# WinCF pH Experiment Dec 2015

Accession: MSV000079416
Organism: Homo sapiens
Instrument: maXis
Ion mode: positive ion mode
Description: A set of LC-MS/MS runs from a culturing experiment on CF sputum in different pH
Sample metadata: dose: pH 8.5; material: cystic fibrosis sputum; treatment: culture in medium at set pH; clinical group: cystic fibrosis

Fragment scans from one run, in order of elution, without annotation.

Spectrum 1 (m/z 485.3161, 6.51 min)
{"masses": [95.0872,158.1160,159.0959,184.0734,185.0755,197.0125,240.9040,263.1378,281.2292,327.1915,334.3115,339.2144,341.3053,397.1687,419.1677,427.2115,483.3004,485.3150], "heights": [11,11,11,16,11,13,12,13,12,11,12,13,13,11,11,12,41,100]}

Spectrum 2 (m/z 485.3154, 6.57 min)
{"masses": [104.1098,154.0234,159.0673,170.0800,173.0195,179.1018,183.1765,185.0763,225.1230,238.8689,244.1702,341.1615,341.3055,342.3043,422.2258,445.2763,483.2946,485.3138], "heights": [12,10,10,9,11,10,10,14,12,12,18,9,12,12,11,11,18,100]}

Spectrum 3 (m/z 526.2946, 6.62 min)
{"masses": [126.0932,141.0742,144.1126,155.0074,170.2019,173.0195,184.0714,192.9571,212.1276,339.2916,341.3053,342.3012,386.2784,412.2068,448.1123,481.2299,482.2383,510.3396], "heights": [23,21,21,37,23,36,91,22,24,31,100,22,28,25,22,41,41,22]}

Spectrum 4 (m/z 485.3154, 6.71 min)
{"masses": [112.1214,178.1349,181.9867,219.0716,229.0934,242.2822,246.1655,260.1636,275.1057,310.2992,341.3009,342.3060,343.3026,357.2421,419.1815,462.3336,483.3016,485.3152], "heights": [6,5,6,6,5,5,5,5,6,7,17,23,5,6,5,5,88,100]}

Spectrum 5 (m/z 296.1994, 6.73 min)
{"masses": [109.1108,121.1027,140.1761,158.0603,159.0672,160.0741,168.0790,172.0748,173.0561,173.0839,178.9236,184.0745,185.0815,186.0871,214.1237,226.1200,253.1887,296.1985], "heights": [4,4,4,5,41,7,9,19,3,4,4,100,75,8,4,4,4,9]}

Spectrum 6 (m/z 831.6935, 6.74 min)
{"masses": [124.9929,167.0628,184.0721,185.0734,186.0856,204.0834,223.1447,264.2696,421.1929,477.2627,502.2980,533.3195,552.5347,630.6182,667.5087,689.6420,813.6719,831.7012], "heights": [6,6,100,16,6,16,6,16,6,5,5,9,6,8,5,6,6,9]}

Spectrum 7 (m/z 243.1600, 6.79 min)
{"masses": [100.1141,109.1045,141.0671,149.1311,150.0634,151.0497,158.0601,165.0667,166.0724,172.0749,179.0804,185.0105,193.0978,200.1077,202.1262,207.1171,224.0750,243.1602], "heights": [9,10,10,10,11,17,16,36,10,17,9,11,11,10,11,15,11,100]}

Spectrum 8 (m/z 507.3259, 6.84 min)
{"masses": [99.0807,104.1073,135.1201,153.1279,166.1649,171.1379,184.0725,231.1168,241.0060,251.1528,312.0297,319.1966,341.2945,342.3046,345.2865,356.2696,462.2736,507.3265], "heights": [15,38,18,21,15,23,39,17,16,17,14,19,17,15,15,15,14,100]}

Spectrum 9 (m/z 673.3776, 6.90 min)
{"masses": [120.0816,142.0296,153.1282,168.0766,171.1350,184.0707,204.0838,314.3158,315.1040,316.1018,362.2638,381.2605,381.3185,383.2766,475.2147,503.2473,527.3157,673.3744], "heights": [5,5,6,6,5,22,5,5,11,5,5,29,6,6,5,9,16,100]}

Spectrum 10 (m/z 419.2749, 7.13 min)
{"masses": [119.0904,136.9353,149.0280,184.0724,222.0946,238.0890,241.1632,254.2494,284.8713,285.1015,323.2244,340.2171,348.3280,362.0748,367.1918,369.1960,400.3126,419.2759], "heights": [17,14,16,17,19,20,14,14,19,16,14,17,15,14,14,15,15,100]}

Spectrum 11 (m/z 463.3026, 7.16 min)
{"masses": [103.1258,125.0573,132.1007,155.0075,164.9293,179.0751,184.0750,238.8349,242.2894,292.3030,293.3045,294.3135,310.3129,348.1548,365.1325,399.1638,448.3178,463.3053], "heights": [8,7,10,14,7,7,8,7,8,8,7,32,10,8,7,7,13,100]}

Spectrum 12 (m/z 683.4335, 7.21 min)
{"masses": [184.0729,243.2826,278.2801,282.2771,282.3305,293.2378,336.2627,338.3876,368.2213,372.3411,377.1514,404.3080,421.2665,426.0374,446.7710,506.3652,676.4084,683.4366], "heights": [8,13,8,8,11,10,8,9,8,9,8,9,8,11,9,8,8,100]}

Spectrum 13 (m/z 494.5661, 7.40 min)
{"masses": [95.0852,124.0169,184.0723,240.0561,240.0992,242.2838,256.3044,270.3142,279.1460,280.9124,321.3415,355.3146,363.2369,382.2916,437.7698,478.2793,478.3228,494.5649], "heights": [7,7,11,7,6,7,7,14,6,7,11,8,6,7,7,6,12,100]}

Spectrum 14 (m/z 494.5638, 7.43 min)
{"masses": [104.1051,127.1444,133.0804,137.1329,144.0767,150.0793,155.0216,184.0710,222.2190,271.3201,320.3313,341.3064,357.2303,362.7521,363.7713,371.1717,428.3296,494.5643], "heights": [8,7,9,8,8,8,8,15,8,16,17,9,9,8,8,8,9,100]}

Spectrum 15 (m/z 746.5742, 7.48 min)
{"masses": [146.9807,153.0970,184.0724,185.0751,267.2693,308.2876,336.7437,338.2703,349.2731,419.1794,419.3139,603.5364,603.6562,604.5353,605.5490,606.5441,607.5497,615.0490], "heights": [3,3,100,7,4,3,3,3,4,5,3,16,3,6,24,6,3,3]}

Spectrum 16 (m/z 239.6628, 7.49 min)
{"masses": [95.0890,102.0948,105.0713,111.1195,123.1153,140.0936,149.1333,151.0873,152.0927,154.1107,165.1018,171.0846,175.1070,196.1066,204.1177,218.1356,225.1475,234.0632], "heights": [45,23,23,21,23,21,22,37,20,48,46,22,20,20,53,100,21,22]}

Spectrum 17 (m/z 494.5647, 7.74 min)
{"masses": [124.0877,140.0672,176.1264,177.1092,224.1254,229.1651,242.2777,264.2738,270.3109,278.2100,319.1942,339.2214,352.3660,355.2115,379.3662,413.3430,418.3241,494.5655], "heights": [5,4,4,4,4,4,5,4,10,4,4,4,4,5,4,4,4,100]}

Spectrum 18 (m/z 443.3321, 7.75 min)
{"masses": [107.0832,111.0817,115.0512,120.0837,121.0988,140.0677,192.9568,258.0299,264.2673,270.1653,285.1932,290.1157,309.2576,310.7767,311.2885,364.3362,397.2237,443.3298], "heights": [8,9,8,9,8,7,7,9,8,11,10,9,8,9,14,8,8,100]}

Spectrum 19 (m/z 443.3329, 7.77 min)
{"masses": [114.0938,118.0903,131.0018,164.9447,175.0388,184.0719,188.0704,228.2275,229.1594,291.0547,297.0817,312.2823,322.2174,332.2284,337.2015,338.2010,425.3236,443.3329], "heights": [11,9,10,8,8,15,9,9,10,10,9,9,8,12,9,16,8,100]}

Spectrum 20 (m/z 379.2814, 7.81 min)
{"masses": [109.1026,111.0798,112.1130,117.0708,121.1059,122.1140,133.0998,135.0787,157.0804,171.1153,184.0703,203.1813,214.9688,252.1493,287.2391,341.2094,362.3221,365.0629], "heights": [38,40,36,36,50,37,57,89,38,59,100,40,41,37,41,39,43,40]}

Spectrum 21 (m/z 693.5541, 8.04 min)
{"masses": [104.1071,122.0698,184.0724,185.0842,186.0735,203.1108,273.0746,288.1147,319.2018,331.2071,361.2164,361.2731,379.2734,550.5099,551.5044,552.5304,553.5390,691.3015], "heights": [9,10,100,9,10,10,9,9,10,9,10,19,9,11,11,55,43,10]}

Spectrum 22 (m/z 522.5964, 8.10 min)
{"masses": [95.0890,120.0794,155.0076,178.0975,184.0735,195.0974,266.1743,270.3190,287.3055,325.2073,348.3636,349.3646,353.3932,366.3734,383.3488,384.3522,441.7968,522.5960], "heights": [10,11,11,15,11,11,12,12,12,10,20,18,13,13,36,18,10,100]}

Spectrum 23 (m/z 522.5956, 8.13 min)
{"masses": [101.0591,147.1149,152.9938,155.0079,162.0849,184.0740,186.1072,217.0780,234.1424,253.1602,270.3191,295.2000,348.3600,352.3604,383.3498,384.3535,468.3710,522.5974], "heights": [9,8,9,16,9,18,8,9,9,8,9,12,21,9,26,14,11,100]}

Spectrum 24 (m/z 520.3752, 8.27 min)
{"masses": [112.1129,140.1407,184.0714,209.2248,210.0912,215.0676,223.0881,225.1475,261.1679,311.2081,319.2587,324.2723,348.3579,349.2238,366.3648,366.4097,383.3471,461.3547], "heights": [13,18,12,13,13,12,12,11,13,12,13,12,100,13,30,12,12,11]}

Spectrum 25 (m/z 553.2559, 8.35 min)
{"masses": [119.0860,133.0621,135.0803,153.0971,196.1318,197.0738,262.2067,264.2693,267.1386,268.3042,286.3089,298.1654,299.0585,322.1853,374.3499,419.1779,550.6213,553.2573], "heights": [4,5,5,5,4,7,4,6,5,5,14,5,5,4,5,10,10,100]}

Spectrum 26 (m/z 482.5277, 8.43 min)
{"masses": [125.0951,129.0907,152.1074,163.0836,215.0541,226.2514,231.1799,251.2565,254.2861,258.2709,269.2318,277.0962,338.2996,345.6629,365.3504,439.3185,480.4250,482.5292], "heights": [19,13,14,13,18,15,12,13,31,14,13,16,15,16,13,14,22,100]}

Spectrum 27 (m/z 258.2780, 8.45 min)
{"masses": [91.0583,117.0708,130.0646,135.1039,142.0605,146.0606,147.0686,147.0942,148.0722,149.1312,162.1129,173.0875,175.0621,176.0678,186.1046,188.0684,189.0768,200.0769], "heights": [9,9,16,8,10,9,14,11,10,8,8,8,100,13,9,15,12,10]}

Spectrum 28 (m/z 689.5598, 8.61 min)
{"masses": [175.1493,184.0720,185.0725,201.0821,243.0719,325.2220,327.2201,328.1828,332.2516,339.2879,350.2503,351.2650,386.2903,507.3365,547.2767,550.9194,551.5106,552.5237], "heights": [5,100,16,5,5,6,7,5,6,6,6,5,5,5,5,5,8,10]}

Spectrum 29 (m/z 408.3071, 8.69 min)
{"masses": [109.0983,119.0806,121.1186,123.0691,125.0019,137.0796,155.0786,156.0604,161.9584,164.0981,166.0597,175.1413,178.1192,184.0721,250.1760,264.2664,265.2666,293.2155], "heights": [12,12,12,13,12,12,11,14,13,13,12,11,12,100,17,64,13,12]}

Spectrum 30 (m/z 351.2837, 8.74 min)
{"masses": [98.9817,109.1034,110.0723,121.0640,125.0005,169.1196,177.1605,184.0745,223.0884,252.2787,259.2441,264.2679,292.2464,304.2584,313.2492,333.3129,349.1630,349.1982], "heights": [13,13,14,13,17,16,13,100,13,16,13,47,14,13,16,14,16,27]}

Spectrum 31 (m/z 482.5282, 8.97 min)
{"masses": [152.1200,155.0962,177.1679,187.1476,226.2525,254.2828,258.2745,323.3286,360.3375,365.1079,425.3720,426.3702,464.4393,464.5155,465.5177,480.2671,480.4329,482.5307], "heights": [7,7,7,7,14,14,13,6,6,6,7,7,8,12,8,7,8,100]}

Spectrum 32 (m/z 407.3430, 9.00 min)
{"masses": [111.0798,121.0662,127.0751,138.0893,163.1473,184.0731,191.1692,264.2679,265.2721,281.3127,293.3100,338.3402,346.2734,360.3334,372.3182,391.3980,405.2926,407.3370], "heights": [11,12,11,10,10,100,10,48,31,11,15,11,11,12,10,12,16,13]}

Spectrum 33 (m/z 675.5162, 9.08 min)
{"masses": [184.0725,204.1122,225.2197,264.2449,285.2404,312.2560,314.2912,321.2400,375.2926,377.2646,380.2769,449.4090,535.4698,536.4742,538.5126,561.4183,673.6318,675.5165], "heights": [18,7,6,6,6,9,7,6,7,9,6,7,6,6,6,5,6,100]}

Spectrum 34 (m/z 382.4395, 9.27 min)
{"masses": [93.0704,100.0743,107.0895,111.0106,114.0937,121.0997,123.1131,128.1079,135.0829,184.0692,214.2521,244.2593,264.2693,268.2931,293.2903,341.2456,354.3542,382.4381], "heights": [10,11,11,13,15,11,11,12,11,17,11,21,11,12,14,11,11,100]}

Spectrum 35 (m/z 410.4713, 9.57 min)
{"masses": [109.1025,110.1035,132.1004,142.1269,170.1552,183.1146,184.0733,186.2266,189.0203,214.2484,244.2667,259.2344,264.2655,266.2816,337.3717,362.3474,408.4500,410.4702], "heights": [12,8,20,9,9,8,27,10,9,9,8,8,22,8,9,9,17,100]}

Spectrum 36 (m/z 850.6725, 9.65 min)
{"masses": [104.1086,184.0720,185.0740,250.2507,274.1176,460.3891,494.5648,506.4953,508.5453,510.5599,511.5588,512.5637,523.5980,539.5873,593.4184,789.5863,808.0228,850.6690], "heights": [10,100,34,11,12,13,40,43,20,30,12,15,10,10,10,12,12,19]}

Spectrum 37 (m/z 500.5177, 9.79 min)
{"masses": [133.0919,137.1354,184.0761,228.0740,254.2539,255.2283,267.1190,272.2929,273.2985,333.1747,424.3777,432.1438,480.4510,481.4539,497.5711,498.4454,498.5563,500.5160], "heights": [16,15,16,16,22,21,16,38,23,15,29,15,15,17,71,20,16,100]}

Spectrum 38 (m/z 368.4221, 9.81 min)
{"masses": [102.0586,116.1090,121.0966,161.1360,165.2050,191.9888,232.1450,273.2553,282.3134,301.2003,322.1778,324.3257,328.2186,339.3496,348.3104,365.2400,366.3235,368.4215], "heights": [14,10,11,12,12,10,10,10,11,11,10,19,10,12,10,12,10,100]}

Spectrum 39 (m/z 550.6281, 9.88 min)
{"masses": [95.0911,121.1034,195.1087,254.2808,267.1680,282.2766,282.3154,283.2807,286.3035,307.2547,408.4759,463.2059,464.5170,492.5488,508.5482,548.4266,548.4799,550.6273], "heights": [10,10,10,11,10,43,32,14,12,14,12,11,12,11,14,32,23,100]}

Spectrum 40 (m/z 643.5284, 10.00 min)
{"masses": [121.1014,132.1056,133.0777,140.0658,151.1474,163.1475,229.1457,239.2350,242.1750,259.2066,264.2664,313.2761,361.2817,391.2422,446.2719,508.3969,640.7076,643.5245], "heights": [14,11,13,12,11,12,22,11,13,12,15,25,10,13,10,11,12,100]}

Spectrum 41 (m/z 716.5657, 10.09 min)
{"masses": [135.1154,184.0716,219.2129,252.2701,264.2662,265.2696,272.2555,282.2780,506.4872,518.4908,519.4943,521.5245,536.4981,537.4982,573.5035,575.5050,576.5048,577.5199], "heights": [12,100,7,8,57,19,9,10,10,29,11,8,18,8,8,41,17,37]}

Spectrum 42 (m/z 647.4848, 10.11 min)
{"masses": [110.0743,140.1573,150.0283,211.2050,252.2687,264.2678,265.2693,282.2769,286.3092,335.2204,336.2187,509.3218,521.3842,644.5317,645.4681,645.5226,645.6005,647.4836], "heights": [5,5,5,5,5,42,9,20,5,6,6,5,5,6,20,11,5,100]}

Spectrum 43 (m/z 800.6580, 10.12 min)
{"masses": [143.0812,162.9507,164.0108,184.0717,185.0741,186.0802,264.2672,494.5622,590.6031,591.5974,602.5864,603.5905,620.5390,620.5977,621.4783,621.6063,661.6160,798.5413], "heights": [4,5,5,100,12,4,15,4,4,4,8,4,4,11,4,7,8,5]}

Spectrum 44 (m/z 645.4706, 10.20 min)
{"masses": [97.1021,125.0953,148.0723,174.1013,195.1727,247.2428,252.2638,264.2671,282.2864,304.3140,313.2817,333.2082,408.4118,587.4478,629.4752,643.5300,643.5933,645.4714], "heights": [8,9,9,9,8,14,10,72,16,8,11,13,9,9,9,28,12,100]}

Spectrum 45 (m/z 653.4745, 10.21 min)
{"masses": [143.1122,151.1481,199.2372,233.1309,252.2711,260.1615,264.2646,265.2683,266.2751,317.2066,337.2734,361.3002,368.3514,503.4887,561.4587,600.6020,651.4941,653.4706], "heights": [13,12,13,13,29,19,36,31,15,26,11,12,13,13,12,12,18,100]}

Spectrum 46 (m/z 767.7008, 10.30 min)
{"masses": [120.9666,164.0071,184.0723,258.1435,259.1513,260.1639,261.1664,262.1679,330.2772,341.3055,508.5445,509.5488,510.5524,627.5342,628.5389,629.5430,705.4810,709.5089], "heights": [3,9,24,6,4,100,17,6,3,4,7,7,4,13,4,3,3,4]}

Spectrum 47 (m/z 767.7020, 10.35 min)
{"masses": [146.9855,147.9850,163.1462,164.0072,165.0096,184.0722,260.1628,261.1656,341.3035,480.5120,508.5421,509.5524,511.5654,625.5164,627.5309,628.5386,629.5382,709.4985], "heights": [3,3,4,6,3,25,100,22,6,4,13,7,3,5,13,6,5,3]}

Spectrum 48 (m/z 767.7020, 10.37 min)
{"masses": [146.9784,164.0074,184.0717,185.0736,258.1482,260.1628,261.1664,262.1701,269.2275,341.3028,342.3095,480.2814,480.5135,508.5462,509.5451,510.5528,627.5353,628.5400], "heights": [5,9,17,3,5,100,14,7,2,6,4,2,3,14,5,3,22,6]}

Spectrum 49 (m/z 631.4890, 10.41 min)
{"masses": [123.0906,124.0866,125.0819,126.0897,151.1185,153.1364,177.0881,252.2658,264.2650,264.9466,265.1828,272.1622,282.2801,319.2277,508.5566,628.5801,629.4727,631.4911], "heights": [15,60,20,10,10,16,12,18,10,11,10,10,12,12,11,11,31,100]}

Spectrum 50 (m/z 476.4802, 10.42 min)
{"masses": [123.0381,124.0877,132.1007,161.0565,165.0544,171.0950,177.0141,188.1412,213.0578,214.0921,263.0893,274.2257,320.3323,357.1964,408.4151,429.3752,435.3545,476.4832], "heights": [11,18,14,12,24,10,12,11,11,11,11,13,12,11,12,12,30,100]}

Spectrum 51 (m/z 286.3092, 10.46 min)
{"masses": [97.0998,125.1305,146.0586,147.0649,148.0816,160.0714,173.0924,175.0608,184.0677,186.0558,187.0926,188.0677,189.0855,200.0715,205.1357,226.0788,241.1720,268.2625], "heights": [25,27,47,22,20,23,22,78,25,100,22,27,21,28,22,22,21,22]}

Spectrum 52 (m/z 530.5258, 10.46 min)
{"masses": [107.0873,150.0669,201.1295,265.1469,270.2711,271.2859,282.3098,317.2722,321.3538,353.2656,358.2224,445.4054,449.2398,473.3979,505.2686,527.4789,528.5411,530.5259], "heights": [9,9,9,10,9,11,9,9,9,9,9,10,10,9,9,9,19,100]}

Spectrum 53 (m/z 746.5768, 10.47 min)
{"masses": [184.0723,185.0765,340.2874,599.5361,601.5032,603.5302,604.5322,605.5438,606.5496,667.2370,669.2342,708.2540,709.2712,710.2537,743.5221,743.5621,744.4590,744.6077], "heights": [100,12,11,11,15,45,17,38,26,23,11,35,17,15,11,24,11,12]}

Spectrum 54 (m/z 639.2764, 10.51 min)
{"masses": [147.0187,159.0787,163.1497,215.1406,216.1398,223.0499,224.0522,271.2050,278.0579,279.1120,280.1141,281.1292,335.1747,338.9860,451.1157,508.5433,509.5436,510.5602], "heights": [15,18,16,19,16,58,14,13,15,100,24,13,61,15,16,51,16,17]}

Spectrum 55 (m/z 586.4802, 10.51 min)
{"masses": [110.0723,123.1199,134.0224,135.0045,166.1084,179.1843,183.1362,198.1498,219.1391,308.2904,324.3350,325.3044,444.3497,480.5168,564.5195,584.4240,584.6136,586.4799], "heights": [8,10,8,8,8,9,8,9,10,9,10,10,8,9,9,10,13,100]}

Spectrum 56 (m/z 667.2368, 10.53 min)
{"masses": [157.1253,160.0861,164.0830,243.2889,277.2177,286.3083,305.2232,363.1654,399.2874,501.1095,508.5552,524.4741,530.5209,535.4362,647.6797,665.5663,665.6019,665.7231], "heights": [59,46,54,50,56,81,46,50,46,46,49,100,50,61,56,64,79,50]}

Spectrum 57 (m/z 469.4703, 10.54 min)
{"masses": [140.1268,142.0867,170.2175,196.1069,225.1240,227.1208,240.2690,244.2612,245.2614,246.2872,275.1189,333.7450,359.2739,431.3843,443.3197,454.3030,466.5377,467.5380], "heights": [15,11,14,12,11,12,16,100,26,12,15,12,11,11,11,11,26,24]}

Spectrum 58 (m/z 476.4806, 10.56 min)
{"masses": [109.1046,115.0725,121.0968,153.1046,161.1374,180.0662,186.1453,228.2317,238.1728,256.2597,286.2656,311.1207,349.1833,391.2839,415.3669,442.4159,458.4306,476.4812], "heights": [13,12,10,11,16,13,13,17,12,21,10,11,10,10,10,11,11,100]}

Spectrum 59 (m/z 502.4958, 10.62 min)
{"masses": [117.0687,123.0846,126.0643,133.0943,139.0675,145.0952,206.8881,209.1186,227.2586,229.1806,235.0957,249.2473,280.3001,338.3329,455.3077,500.5160,500.6112,502.4905], "heights": [8,8,8,11,9,9,9,9,9,10,8,9,10,8,10,100,10,27]}

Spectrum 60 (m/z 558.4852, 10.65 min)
{"masses": [123.1200,137.1264,139.0419,157.0905,161.1326,189.1655,274.1671,286.3130,322.3430,323.3581,412.3371,501.4292,513.3413,555.4398,555.4737,556.5449,556.5847,558.4883], "heights": [15,25,14,15,14,15,14,26,14,15,16,15,14,14,21,22,26,100]}
